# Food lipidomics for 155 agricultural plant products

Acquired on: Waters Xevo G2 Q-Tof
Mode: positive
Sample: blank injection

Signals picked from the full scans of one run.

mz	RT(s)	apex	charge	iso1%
338.333	237	4.7e2	-	-
125.106	237	2.0e2	-	-
251.184	237	2.0e2	-	-
151.123	237	2.4e2	-	-
139.119	237	2.0e2	-	-
183.148	238	3.8e2	-	-
209.077	238	3.0e2	-	-
371.317	238	2.9e2	-	-
566.366	238	2.7e2	-	-
428.382	239	6.7e2	-	-
419.323	239	2.8e2	-	-
450.354	239	2.7e2	-	-
197.003	239	2.7e2	-	-
209.082	239	2.2e2	-	-
251.172	239	2.1e2	-	-
167.035	240	4.3e2	-	-
142.122	240	2.7e2	-	-
199.173	240	4.9e2	-	-
277.214	240	3.4e2	-	-
151.125	240	2.1e2	-	-
251.124	240	2.1e2	-	-
436.339	241	2.8e2	-	-
156.115	241	2.6e2	-	-
111.093	242	2.6e2	-	-
301.216	242	4.7e2	-	-
183.142	242	2.7e2	-	-
413.272	242	2.2e2	-	-
690.507	242	3.2e2	-	-
169.138	242	4.3e2	-	-
338.338	242	4.1e2	-	-
458.425	242	2.3e2	-	-
156.139	242	2.2e2	-	-
207.163	242	2.1e2	-	-
142.125	243	2.2e2	-	-
486.457	243	2.1e2	-	-
183.145	243	5.0e2	-	-
209.079	244	3.5e2	-	-
756.563	244	2.1e2	-	-
129.106	244	5.2e2	-	-
207.146	244	2.6e2	-	-
566.379	244	2.3e2	-	-
125.106	245	3.6e2	-	-
371.308	245	2.7e2	-	-
155.119	245	2.4e2	-	-
183.153	245	3.7e2	-	-
155.110	246	4.5e2	-	-
128.109	246	3.1e2	-	-
155.121	247	2.0e2	-	-
392.288	247	6.2e2	-	-
368.388	247	3.0e2	-	-
209.082	247	2.4e2	-	-
207.161	248	4.4e2	-	-
129.103	248	5.1e2	-	-
157.133	248	3.1e2	-	-
419.314	248	3.1e2	-	-
151.125	248	3.3e2	-	-
199.163	248	2.5e2	-	-
393.344	249	2.1e2	-	-
301.218	249	4.1e2	-	-
167.035	249	4.1e2	-	-
183.150	249	2.7e2	-	-
153.140	249	2.1e2	-	-
392.289	249	5.1e2	-	-
191.069	249	3.8e2	-	-
287.229	249	2.4e2	-	-
393.283	250	2.8e2	-	-
371.320	250	3.4e2	-	-
171.134	250	4.7e2	-	-
301.212	250	3.7e2	-	-
215.022	251	2.0e2	-	-
237.111	251	2.8e2	-	-
195.120	251	2.1e2	-	-
151.120	251	3.9e2	-	-
251.186	251	2.7e2	-	-
251.126	251	2.2e2	-	-
197.155	251	6.1e2	-	-
338.340	251	5.2e2	-	-
419.316	251	3.5e2	-	-
420.318	251	2.0e2	-	-
279.157	252	5.1e2	-	-
155.111	252	2.2e2	-	-
155.072	252	2.2e2	-	-
183.152	252	3.0e2	-	-
188.195	252	4.0e2	-	-
129.100	252	2.9e2	-	-
199.174	252	2.0e2	-	-
217.105	253	2.3e2	-	-
301.218	254	4.5e2	-	-
128.104	254	3.3e2	-	-
114.094	254	2.7e2	-	-
427.385	254	6.2e2	-	-
392.282	254	5.7e2	-	-
758.558	255	4.0e2	-	-
197.032	255	3.4e2	-	-
139.121	255	3.3e2	-	-
338.342	255	3.2e2	-	-
183.144	255	3.6e2	-	-
183.140	255	2.2e2	-	-
167.031	256	6.1e2	-	-
413.261	256	4.3e2	-	-
